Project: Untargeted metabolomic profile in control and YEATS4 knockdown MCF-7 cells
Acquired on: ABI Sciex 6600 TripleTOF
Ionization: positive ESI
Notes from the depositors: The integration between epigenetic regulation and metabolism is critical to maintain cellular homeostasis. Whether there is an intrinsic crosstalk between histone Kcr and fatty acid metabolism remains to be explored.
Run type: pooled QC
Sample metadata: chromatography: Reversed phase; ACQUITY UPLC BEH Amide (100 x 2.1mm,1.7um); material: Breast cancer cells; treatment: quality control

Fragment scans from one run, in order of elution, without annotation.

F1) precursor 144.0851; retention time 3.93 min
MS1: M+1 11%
58.980 : 11 | 65.041 : 11 | 66.034 : 11 | 84.086 : 11 | 89.044 : 11 | 90.048 : 11 | 91.053 : 31 | 103.061 : 11 | 115.058 : 60 | 116.065 : 16 | 117.074 : 90 | 118.065 : 11 | 127.055 : 26 | 144.082 : 100

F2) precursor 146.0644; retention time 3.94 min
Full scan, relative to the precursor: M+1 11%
58.996 : 12 | 65.041 : 6 | 91.055 : 100 | 117.062 : 31 | 118.066 : 62 | 144.084 : 6

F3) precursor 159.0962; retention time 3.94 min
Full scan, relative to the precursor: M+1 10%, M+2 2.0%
54.985 : 5 | 91.057 : 10 | 98.975 : 21 | 103.055 : 5 | 105.071 : 10 | 115.056 : 72 | 116.049 : 6 | 117.059 : 97 | 118.068 : 7 | 130.068 : 63 | 132.084 : 100 | 140.052 : 9 | 142.068 : 34 | 159.095 : 7

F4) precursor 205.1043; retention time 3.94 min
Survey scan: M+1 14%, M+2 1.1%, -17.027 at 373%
91.056 : 4 | 115.058 : 7 | 117.071 : 4 | 118.069 : 100 | 130.068 : 5 | 132.085 : 17 | 142.070 : 9 | 143.077 : 14 | 144.085 : 24 | 146.066 : 83 | 159.097 : 6 | 170.066 : 9

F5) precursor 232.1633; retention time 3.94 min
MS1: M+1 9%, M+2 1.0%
60.083 : 5 | 85.034 : 100

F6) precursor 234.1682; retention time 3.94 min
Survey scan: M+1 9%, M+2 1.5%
85.032 : 100 | 86.034 : 8 | 87.035 : 11

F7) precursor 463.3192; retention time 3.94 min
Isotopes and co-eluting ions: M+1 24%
85.029 : 5 | 173.087 : 5 | 232.163 : 100

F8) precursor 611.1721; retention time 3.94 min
85.028 : 4 | 173.087 : 6 | 232.163 : 69 | 611.173 : 100

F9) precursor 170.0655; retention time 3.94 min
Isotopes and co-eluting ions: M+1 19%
56.966 : 16 | 93.061 : 6 | 115.058 : 100 | 116.052 : 6 | 142.072 : 13 | 149.969 : 6

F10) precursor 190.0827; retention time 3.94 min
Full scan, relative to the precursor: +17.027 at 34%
83.063 : 40 | 84.046 : 40 | 91.055 : 40 | 115.061 : 60 | 118.068 : 100 | 119.072 : 60 | 120.072 : 100 | 142.070 : 40 | 143.077 : 40 | 144.079 : 40 | 145.086 : 40 | 146.071 : 40 | 147.070 : 40 | 148.070 : 60

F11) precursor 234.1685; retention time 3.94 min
60.083 : 8 | 85.031 : 100 | 86.033 : 40 | 87.034 : 70

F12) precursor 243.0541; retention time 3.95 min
56.965 : 16 | 71.950 : 10 | 81.998 : 16 | 85.031 : 100 | 86.035 : 21 | 87.033 : 26 | 98.981 : 10 | 131.017 : 10 | 156.015 : 64 | 170.037 : 16 | 174.026 : 10 | 188.042 : 10 | 197.045 : 26 | 229.039 : 10

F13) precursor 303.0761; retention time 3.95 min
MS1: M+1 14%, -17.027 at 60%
56.966 : 10 | 67.982 : 12 | 81.998 : 12 | 98.978 : 24 | 156.017 : 73 | 171.004 : 12 | 174.027 : 16 | 184.013 : 12 | 186.032 : 13 | 197.047 : 39 | 199.059 : 12 | 204.041 : 15 | 229.037 : 12 | 243.055 : 100

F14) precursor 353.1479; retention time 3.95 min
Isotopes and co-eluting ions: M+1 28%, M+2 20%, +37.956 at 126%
98.976 : 24 | 115.062 : 12 | 120.086 : 36 | 153.889 : 12 | 156.018 : 12 | 170.039 : 12 | 188.065 : 100 | 197.047 : 24 | 198.981 : 24 | 206.075 : 24 | 243.055 : 48 | 307.145 : 24 | 317.124 : 24 | 335.134 : 24

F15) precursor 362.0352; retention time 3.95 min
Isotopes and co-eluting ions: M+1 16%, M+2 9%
41.955 : 8 | 47.958 : 8 | 74.062 : 8 | 154.936 : 16 | 204.047 : 16 | 214.963 : 100 | 242.941 : 23 | 269.975 : 31 | 270.974 : 62 | 271.122 : 16 | 272.129 : 16 | 276.314 : 16 | 287.996 : 16 | 362.035 : 31

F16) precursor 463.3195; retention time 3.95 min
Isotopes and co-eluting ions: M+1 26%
85.032 : 6 | 173.085 : 4 | 232.163 : 100

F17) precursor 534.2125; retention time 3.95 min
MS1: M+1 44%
204.045 : 4 | 232.163 : 100 | 369.129 : 40

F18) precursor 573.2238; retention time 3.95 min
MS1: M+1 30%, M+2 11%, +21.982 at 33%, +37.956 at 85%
166.091 : 4 | 205.106 : 4 | 243.053 : 20 | 369.129 : 13 | 408.145 : 100

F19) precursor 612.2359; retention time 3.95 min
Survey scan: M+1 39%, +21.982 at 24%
205.104 : 7 | 243.057 : 12 | 355.078 : 5 | 402.120 : 7 | 408.139 : 46 | 430.122 : 12 | 447.151 : 100 | 573.180 : 7

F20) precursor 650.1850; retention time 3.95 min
43.050 : 1 | 91.008 : 1 | 188.067 : 3 | 243.066 : 1 | 251.856 : 1 | 408.136 : 3 | 419.221 : 6 | 447.139 : 7 | 466.121 : 3 | 485.104 : 3 | 548.141 : 5 | 567.648 : 3 | 612.185 : 6 | 650.190 : 100

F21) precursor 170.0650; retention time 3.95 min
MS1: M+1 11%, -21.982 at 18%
56.967 : 21 | 57.911 : 4 | 69.034 : 4 | 89.042 : 4 | 92.054 : 8 | 93.060 : 8 | 99.041 : 4 | 115.056 : 100 | 122.090 : 4 | 130.041 : 4 | 140.052 : 4 | 141.057 : 4 | 142.072 : 13 | 170.066 : 36

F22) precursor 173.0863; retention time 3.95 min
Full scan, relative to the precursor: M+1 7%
41.039 : 18 | 57.031 : 18 | 69.069 : 18 | 83.000 : 35 | 85.029 : 100 | 86.096 : 35 | 89.889 : 18 | 98.063 : 18 | 112.924 : 18 | 115.062 : 18 | 117.062 : 35 | 126.918 : 18 | 131.059 : 18 | 142.065 : 35

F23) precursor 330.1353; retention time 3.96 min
98.978 : 100 | 116.986 : 4 | 120.085 : 6 | 127.017 : 4 | 183.002 : 46 | 188.067 : 4 | 271.050 : 6 | 272.067 : 4

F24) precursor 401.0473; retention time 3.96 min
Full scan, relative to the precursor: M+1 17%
47.935 : 33 | 58.062 : 33 | 98.976 : 100 | 120.086 : 100 | 121.094 : 33 | 121.937 : 33 | 183.008 : 67 | 211.961 : 67 | 213.016 : 100 | 214.965 : 67 | 269.973 : 67 | 341.021 : 100 | 342.036 : 67 | 401.049 : 67

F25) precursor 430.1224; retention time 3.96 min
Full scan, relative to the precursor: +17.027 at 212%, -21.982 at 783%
120.082 : 8 | 136.925 : 4 | 156.108 : 4 | 187.034 : 8 | 204.037 : 36 | 205.046 : 31 | 223.053 : 8 | 265.033 : 11 | 339.069 : 11 | 352.113 : 8 | 370.131 : 15 | 412.104 : 8 | 413.103 : 8 | 430.119 : 100

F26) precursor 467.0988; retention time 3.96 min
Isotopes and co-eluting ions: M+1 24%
188.073 : 7 | 205.041 : 4 | 217.035 : 4 | 234.163 : 4 | 243.044 : 7 | 244.060 : 4 | 299.045 : 4 | 302.012 : 4 | 320.019 : 13 | 338.030 : 4 | 375.046 : 4 | 376.038 : 17 | 430.131 : 7 | 467.093 : 100

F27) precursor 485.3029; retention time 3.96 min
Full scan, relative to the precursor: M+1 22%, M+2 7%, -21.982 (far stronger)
195.072 : 100 | 254.142 : 75 | 376.030 : 5 | 467.105 : 6

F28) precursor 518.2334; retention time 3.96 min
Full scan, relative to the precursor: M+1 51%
101.900 : 5 | 105.975 : 5 | 186.918 : 5 | 188.063 : 5 | 189.129 : 5 | 195.072 : 24 | 206.055 : 5 | 218.121 : 5 | 254.138 : 14 | 286.978 : 14 | 335.155 : 9 | 353.156 : 100 | 371.167 : 24 | 436.103 : 9

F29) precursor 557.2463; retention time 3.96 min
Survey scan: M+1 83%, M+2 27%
188.058 : 7 | 353.140 : 15 | 375.144 : 18 | 391.118 : 7 | 392.161 : 100 | 497.126 : 15

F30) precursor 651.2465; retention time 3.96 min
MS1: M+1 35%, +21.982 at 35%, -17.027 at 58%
45.974 : 5 | 84.919 : 5 | 86.883 : 11 | 136.140 : 5 | 177.100 : 5 | 184.078 : 11 | 188.083 : 5 | 205.088 : 5 | 243.053 : 11 | 392.158 : 16 | 420.217 : 11 | 447.142 : 100 | 486.102 : 11 | 557.180 : 11

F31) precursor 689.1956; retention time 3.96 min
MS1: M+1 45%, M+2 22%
154.184 : 12 | 156.108 : 12 | 157.908 : 12 | 158.178 : 12 | 186.162 : 12 | 201.224 : 12 | 292.853 : 12 | 310.851 : 12 | 360.059 : 12 | 447.157 : 46 | 458.236 : 100 | 476.246 : 23 | 629.134 : 23 | 651.183 : 23

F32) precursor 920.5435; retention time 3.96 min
61.900 : 3 | 192.201 : 3 | 205.837 : 3 | 210.056 : 3 | 227.184 : 3 | 246.172 : 7 | 305.873 : 3 | 315.075 : 3 | 342.190 : 3 | 458.224 : 26 | 689.199 : 17 | 689.380 : 71 | 689.693 : 7 | 920.536 : 100

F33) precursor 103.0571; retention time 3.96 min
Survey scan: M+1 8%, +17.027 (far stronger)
50.018 : 5 | 51.023 : 23 | 53.042 : 12 | 77.041 : 100 | 103.058 : 8

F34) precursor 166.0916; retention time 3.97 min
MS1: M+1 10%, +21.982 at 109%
77.040 : 5 | 79.056 : 5 | 93.072 : 7 | 103.057 : 50 | 120.084 : 100

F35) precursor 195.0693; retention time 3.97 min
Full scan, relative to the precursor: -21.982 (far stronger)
77.039 : 4 | 91.056 : 5 | 93.072 : 5 | 103.057 : 56 | 120.086 : 100

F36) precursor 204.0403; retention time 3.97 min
55.980 : 13 | 56.968 : 32 | 62.932 : 13 | 65.969 : 13 | 67.982 : 100 | 79.982 : 19 | 82.000 : 32 | 96.047 : 26 | 102.968 : 45 | 130.068 : 19 | 144.971 : 19 | 159.013 : 26 | 186.032 : 26 | 190.023 : 26

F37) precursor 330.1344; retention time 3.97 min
56.963 : 5 | 58.069 : 5 | 70.067 : 5 | 98.976 : 100 | 100.115 : 5 | 127.012 : 10 | 183.000 : 58 | 188.065 : 7 | 190.021 : 5 | 198.967 : 5 | 201.008 : 5 | 211.035 : 5 | 226.961 : 5 | 227.063 : 7

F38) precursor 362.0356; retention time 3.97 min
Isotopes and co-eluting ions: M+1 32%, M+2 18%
98.976 : 17 | 183.000 : 6 | 214.959 : 100 | 232.967 : 12 | 242.947 : 6 | 260.976 : 6 | 269.968 : 24 | 270.980 : 34 | 289.015 : 6 | 303.019 : 6 | 362.037 : 22

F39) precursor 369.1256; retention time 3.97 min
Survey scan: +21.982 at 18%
56.965 : 5 | 67.983 : 4 | 120.084 : 4 | 147.015 : 11 | 160.048 : 4 | 174.027 : 4 | 176.047 : 6 | 186.028 : 12 | 204.040 : 100 | 214.961 : 6 | 222.053 : 10 | 369.128 : 7

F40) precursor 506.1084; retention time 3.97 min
67.979 : 9 | 159.070 : 5 | 160.046 : 9 | 174.029 : 9 | 176.045 : 9 | 186.028 : 9 | 204.034 : 41 | 354.020 : 9 | 362.034 : 9 | 369.120 : 19 | 373.067 : 9 | 415.047 : 9 | 446.093 : 50 | 506.105 : 100

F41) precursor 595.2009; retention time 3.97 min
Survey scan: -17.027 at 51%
109.880 : 13 | 169.795 : 13 | 189.970 : 6 | 193.209 : 6 | 201.798 : 6 | 210.056 : 19 | 364.035 : 13 | 391.112 : 13 | 393.138 : 13 | 430.127 : 100 | 506.115 : 13 | 512.655 : 13 | 513.152 : 13 | 595.193 : 94

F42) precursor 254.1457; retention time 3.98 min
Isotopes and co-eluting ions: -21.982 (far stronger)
43.030 : 12 | 67.984 : 12 | 89.038 : 79 | 91.055 : 24 | 98.976 : 18 | 100.115 : 12 | 103.054 : 12 | 107.015 : 12 | 115.055 : 18 | 116.050 : 12 | 117.061 : 12 | 118.066 : 68 | 120.083 : 100 | 146.064 : 24

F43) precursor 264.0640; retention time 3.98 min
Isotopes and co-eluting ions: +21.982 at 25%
56.965 : 28 | 67.982 : 100 | 72.961 : 7 | 81.996 : 11 | 98.976 : 47 | 147.017 : 37 | 158.031 : 9 | 160.048 : 20 | 172.012 : 9 | 174.027 : 14 | 176.041 : 45 | 186.028 : 34 | 190.025 : 23 | 204.040 : 68

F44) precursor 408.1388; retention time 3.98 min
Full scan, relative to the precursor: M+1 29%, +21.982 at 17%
186.032 : 6 | 204.036 : 14 | 243.050 : 100 | 261.071 : 7 | 363.118 : 9 | 408.136 : 6

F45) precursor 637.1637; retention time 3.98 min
95.944 : 27 | 173.838 : 14 | 175.119 : 14 | 186.022 : 27 | 188.077 : 14 | 193.201 : 14 | 198.007 : 14 | 204.042 : 27 | 243.055 : 69 | 428.066 : 55 | 472.093 : 27 | 577.167 : 27 | 579.133 : 27 | 593.144 : 100

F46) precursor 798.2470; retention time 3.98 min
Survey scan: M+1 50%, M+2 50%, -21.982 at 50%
197.148 : 9 | 199.890 : 9 | 203.228 : 9 | 210.052 : 18 | 212.008 : 9 | 359.136 : 18 | 441.212 : 18 | 564.732 : 18 | 573.162 : 18 | 593.144 : 18 | 629.663 : 18 | 637.179 : 26 | 736.038 : 18 | 798.244 : 100

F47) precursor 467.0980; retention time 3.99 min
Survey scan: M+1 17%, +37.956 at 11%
188.075 : 1 | 243.059 : 1 | 278.012 : 4 | 302.012 : 3 | 312.931 : 1 | 320.031 : 12 | 325.059 : 2 | 347.060 : 2 | 366.030 : 2 | 375.033 : 7 | 376.046 : 17 | 379.085 : 1 | 408.034 : 2 | 467.098 : 100

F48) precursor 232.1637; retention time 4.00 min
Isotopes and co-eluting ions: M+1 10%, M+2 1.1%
85.030 : 100

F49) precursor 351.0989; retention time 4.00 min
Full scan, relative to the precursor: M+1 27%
85.030 : 100

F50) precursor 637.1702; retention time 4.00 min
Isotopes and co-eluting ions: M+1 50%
164.829 : 22 | 198.250 : 22 | 428.055 : 44 | 428.922 : 22 | 435.091 : 22 | 472.090 : 22 | 510.135 : 22 | 524.677 : 22 | 536.987 : 22 | 543.648 : 22 | 577.147 : 80 | 586.305 : 22 | 593.155 : 44 | 637.175 : 100

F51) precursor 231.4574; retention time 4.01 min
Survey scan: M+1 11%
85.032 : 100

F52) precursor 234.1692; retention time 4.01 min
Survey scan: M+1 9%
60.083 : 6 | 85.032 : 100 | 86.034 : 39 | 87.034 : 67 | 111.044 : 7

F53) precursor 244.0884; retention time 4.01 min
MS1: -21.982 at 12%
56.968 : 5 | 59.953 : 5 | 64.029 : 5 | 67.054 : 5 | 83.002 : 9 | 98.978 : 100 | 100.026 : 9 | 101.014 : 23 | 110.047 : 9 | 111.006 : 9 | 112.053 : 85 | 112.931 : 9 | 143.026 : 14 | 226.075 : 14

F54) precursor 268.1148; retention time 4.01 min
59.049 : 5 | 71.976 : 5 | 85.036 : 5 | 87.050 : 5 | 102.973 : 5 | 136.064 : 100 | 151.010 : 8 | 250.999 : 5

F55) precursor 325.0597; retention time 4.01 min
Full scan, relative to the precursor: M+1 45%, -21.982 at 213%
98.983 : 40 | 111.903 : 20 | 136.067 : 40 | 147.024 : 20 | 156.020 : 40 | 177.040 : 40 | 177.997 : 20 | 179.003 : 20 | 185.995 : 20 | 198.987 : 80 | 204.034 : 40 | 205.053 : 20 | 212.002 : 20 | 243.061 : 100

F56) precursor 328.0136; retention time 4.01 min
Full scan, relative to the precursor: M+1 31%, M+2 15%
98.978 : 21 | 126.025 : 16 | 154.932 : 16 | 170.014 : 11 | 196.948 : 16 | 198.967 : 16 | 213.975 : 11 | 214.961 : 100 | 226.085 : 11 | 226.957 : 21 | 232.967 : 11 | 267.985 : 11 | 268.973 : 26 | 310.004 : 16

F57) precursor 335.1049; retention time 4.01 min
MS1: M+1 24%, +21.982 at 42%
67.980 : 5 | 97.992 : 14 | 126.025 : 31 | 147.017 : 7 | 170.018 : 100 | 176.045 : 7 | 186.026 : 9 | 188.026 : 7 | 204.036 : 31

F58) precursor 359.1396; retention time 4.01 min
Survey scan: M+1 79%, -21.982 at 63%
57.070 : 6 | 97.994 : 11 | 98.979 : 11 | 126.028 : 11 | 170.018 : 100 | 204.036 : 17 | 211.955 : 11 | 222.080 : 11 | 240.995 : 11 | 256.977 : 11 | 257.976 : 17 | 301.123 : 11 | 341.124 : 11 | 359.136 : 44

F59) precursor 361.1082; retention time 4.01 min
97.994 : 8 | 98.973 : 8 | 113.987 : 11 | 126.024 : 15 | 158.020 : 8 | 170.018 : 100 | 181.950 : 8 | 186.016 : 11 | 188.036 : 8 | 222.080 : 8 | 230.073 : 8 | 243.052 : 11 | 271.135 : 8 | 301.147 : 15

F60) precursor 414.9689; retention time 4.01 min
50.916 : 20 | 63.018 : 20 | 92.104 : 20 | 99.997 : 20 | 101.031 : 20 | 126.027 : 20 | 170.013 : 40 | 208.032 : 20 | 243.059 : 60 | 250.087 : 20 | 256.975 : 100 | 261.958 : 20 | 274.988 : 40 | 357.109 : 40

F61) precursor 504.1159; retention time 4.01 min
63.091 : 20 | 77.010 : 20 | 107.086 : 20 | 129.824 : 20 | 243.050 : 20 | 256.980 : 20 | 339.035 : 40 | 370.041 : 60 | 373.051 : 60 | 413.074 : 40 | 445.073 : 100 | 446.081 : 60 | 463.112 : 40 | 486.104 : 80

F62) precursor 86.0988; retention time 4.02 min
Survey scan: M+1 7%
40.916 : 4 | 41.041 : 100 | 42.011 : 5 | 42.907 : 4 | 43.055 : 32 | 43.936 : 5 | 44.052 : 65 | 45.063 : 4 | 46.919 : 4 | 53.020 : 5 | 54.003 : 5 | 55.081 : 4 | 56.055 : 5 | 71.073 : 5

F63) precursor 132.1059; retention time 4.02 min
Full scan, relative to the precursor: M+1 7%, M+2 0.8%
41.040 : 26 | 43.055 : 49 | 44.051 : 100 | 86.099 : 22

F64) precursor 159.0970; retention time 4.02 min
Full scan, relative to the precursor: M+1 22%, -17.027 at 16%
43.055 : 19 | 44.051 : 15 | 54.986 : 23 | 71.952 : 15 | 86.098 : 88 | 91.059 : 8 | 98.976 : 62 | 115.054 : 53 | 116.055 : 15 | 117.061 : 91 | 130.066 : 48 | 132.084 : 100 | 142.070 : 34 | 143.077 : 19

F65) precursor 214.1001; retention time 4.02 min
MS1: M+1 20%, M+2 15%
43.057 : 20 | 44.051 : 40 | 56.965 : 40 | 69.075 : 40 | 82.015 : 40 | 82.998 : 100 | 86.098 : 100 | 109.104 : 40 | 111.009 : 60 | 112.028 : 40 | 124.103 : 40 | 127.024 : 40 | 132.079 : 40 | 168.092 : 100

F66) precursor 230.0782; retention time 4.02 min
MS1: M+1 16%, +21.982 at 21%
54.986 : 11 | 56.965 : 14 | 97.993 : 11 | 98.976 : 100 | 108.013 : 5 | 153.026 : 5

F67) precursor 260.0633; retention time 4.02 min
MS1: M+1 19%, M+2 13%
98.976 : 100 | 170.057 : 7

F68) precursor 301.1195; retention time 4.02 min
56.966 : 12 | 86.099 : 8 | 97.993 : 25 | 124.045 : 6 | 126.027 : 31 | 140.045 : 7 | 153.027 : 17 | 170.018 : 100

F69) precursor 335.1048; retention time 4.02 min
56.966 : 7 | 67.983 : 16 | 97.993 : 8 | 126.025 : 17 | 147.015 : 25 | 160.050 : 5 | 170.018 : 60 | 174.031 : 4 | 176.043 : 18 | 186.028 : 15 | 188.034 : 5 | 204.040 : 100 | 222.051 : 9

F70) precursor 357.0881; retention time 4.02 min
74.073 : 22 | 97.996 : 32 | 126.024 : 22 | 170.024 : 59 | 186.030 : 22 | 196.050 : 22 | 204.040 : 100 | 210.015 : 22 | 214.959 : 22 | 221.028 : 22 | 228.051 : 22 | 238.007 : 22 | 256.023 : 32 | 298.056 : 32

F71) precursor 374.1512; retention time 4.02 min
70.067 : 7 | 126.030 : 10 | 156.016 : 14 | 170.016 : 82 | 172.012 : 7 | 184.017 : 7 | 186.037 : 7 | 188.034 : 7 | 198.979 : 7 | 200.009 : 7 | 214.028 : 7 | 243.050 : 100 | 261.058 : 10 | 329.087 : 10

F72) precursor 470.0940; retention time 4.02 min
86.100 : 14 | 168.018 : 14 | 170.022 : 29 | 243.048 : 43 | 339.027 : 71 | 339.128 : 29 | 354.112 : 29 | 357.117 : 71 | 393.048 : 29 | 411.054 : 71 | 414.128 : 29 | 429.145 : 43 | 434.103 : 29 | 452.115 : 100

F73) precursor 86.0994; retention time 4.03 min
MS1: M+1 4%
41.040 : 100 | 43.056 : 46 | 44.051 : 70

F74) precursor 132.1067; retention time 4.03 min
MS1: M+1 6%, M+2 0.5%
41.040 : 26 | 43.055 : 46 | 44.051 : 100 | 86.099 : 22

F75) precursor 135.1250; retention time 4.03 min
43.052 : 22 | 44.050 : 67 | 45.057 : 30 | 46.074 : 100 | 69.072 : 4 | 86.098 : 32 | 89.118 : 53

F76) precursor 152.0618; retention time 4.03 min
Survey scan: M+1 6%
43.030 : 4 | 55.032 : 4 | 80.029 : 4 | 82.043 : 6 | 89.119 : 7 | 107.041 : 6 | 109.054 : 6 | 110.038 : 34 | 135.033 : 100 | 152.059 : 15

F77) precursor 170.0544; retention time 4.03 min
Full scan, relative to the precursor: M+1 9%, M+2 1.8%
40.970 : 22 | 56.051 : 11 | 56.966 : 100 | 66.992 : 11 | 68.051 : 11 | 70.066 : 56 | 71.953 : 22 | 81.998 : 22 | 97.993 : 84 | 108.016 : 33 | 109.079 : 22 | 110.036 : 22 | 115.059 : 22 | 135.033 : 22

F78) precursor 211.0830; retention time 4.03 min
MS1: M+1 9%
40.970 : 6 | 56.965 : 100 | 71.954 : 6 | 81.001 : 6 | 81.998 : 11 | 82.984 : 6 | 96.998 : 9 | 97.994 : 41 | 100.993 : 9 | 108.013 : 36 | 122.031 : 28 | 124.045 : 11 | 126.028 : 14 | 170.057 : 11

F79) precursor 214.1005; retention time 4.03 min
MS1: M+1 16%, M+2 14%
43.057 : 17 | 44.050 : 43 | 56.964 : 17 | 82.996 : 58 | 86.100 : 100 | 94.999 : 17 | 97.065 : 17 | 97.994 : 17 | 101.011 : 26 | 111.010 : 34 | 113.009 : 17 | 124.047 : 17 | 168.090 : 78 | 179.063 : 17

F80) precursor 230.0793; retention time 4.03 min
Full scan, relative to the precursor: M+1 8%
54.987 : 8 | 56.965 : 15 | 83.976 : 5 | 98.978 : 100 | 108.014 : 6 | 124.047 : 9 | 153.026 : 6 | 170.051 : 4

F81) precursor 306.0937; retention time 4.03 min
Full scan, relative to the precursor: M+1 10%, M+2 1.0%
174.044 : 100

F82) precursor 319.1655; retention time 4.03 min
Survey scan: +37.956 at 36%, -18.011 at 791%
170.053 : 9 | 174.044 : 100

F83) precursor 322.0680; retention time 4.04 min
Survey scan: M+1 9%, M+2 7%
56.967 : 11 | 86.100 : 48 | 87.101 : 11 | 132.108 : 22 | 146.033 : 11 | 153.027 : 11 | 161.049 : 11 | 162.065 : 11 | 170.051 : 22 | 171.062 : 11 | 179.058 : 11 | 190.021 : 100 | 301.145 : 16 | 322.065 : 27

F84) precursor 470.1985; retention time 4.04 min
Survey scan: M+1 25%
86.096 : 1 | 179.061 : 1 | 256.018 : 1 | 339.102 : 2 | 357.109 : 3 | 362.109 : 1 | 375.149 : 1 | 404.651 : 1 | 411.139 : 1 | 413.131 : 1 | 413.654 : 1 | 452.154 : 1 | 470.201 : 100

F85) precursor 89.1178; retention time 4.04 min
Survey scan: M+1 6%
40.030 : 5 | 41.037 : 5 | 42.045 : 7 | 43.030 : 100 | 44.059 : 5 | 72.081 : 5

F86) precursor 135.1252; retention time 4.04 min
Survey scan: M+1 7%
42.044 : 5 | 43.052 : 23 | 44.051 : 49 | 45.057 : 32 | 46.074 : 100 | 89.118 : 39

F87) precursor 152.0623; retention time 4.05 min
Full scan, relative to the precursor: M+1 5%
43.031 : 6 | 55.029 : 8 | 80.025 : 5 | 82.041 : 8 | 109.055 : 5 | 110.038 : 46 | 135.035 : 100 | 152.060 : 10

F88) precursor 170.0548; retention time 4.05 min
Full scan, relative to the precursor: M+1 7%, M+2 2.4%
56.966 : 100 | 68.052 : 27 | 70.067 : 41 | 71.953 : 27 | 81.997 : 27 | 83.062 : 27 | 84.962 : 27 | 97.993 : 55 | 108.017 : 41 | 110.039 : 41 | 115.054 : 41 | 122.028 : 27 | 124.087 : 41 | 135.035 : 55

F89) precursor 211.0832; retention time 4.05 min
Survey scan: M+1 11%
40.972 : 6 | 56.966 : 100 | 81.002 : 8 | 83.979 : 6 | 84.964 : 6 | 96.997 : 8 | 97.994 : 17 | 100.993 : 6 | 108.014 : 26 | 109.993 : 6 | 111.011 : 6 | 122.031 : 11 | 124.047 : 24 | 126.027 : 8

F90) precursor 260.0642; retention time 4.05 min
56.966 : 6 | 98.978 : 100

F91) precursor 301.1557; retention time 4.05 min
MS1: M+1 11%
56.965 : 22 | 72.960 : 5 | 86.098 : 21 | 108.014 : 5 | 124.048 : 12 | 125.028 : 5 | 140.043 : 11 | 152.041 : 5 | 153.025 : 30 | 170.053 : 100 | 188.065 : 10
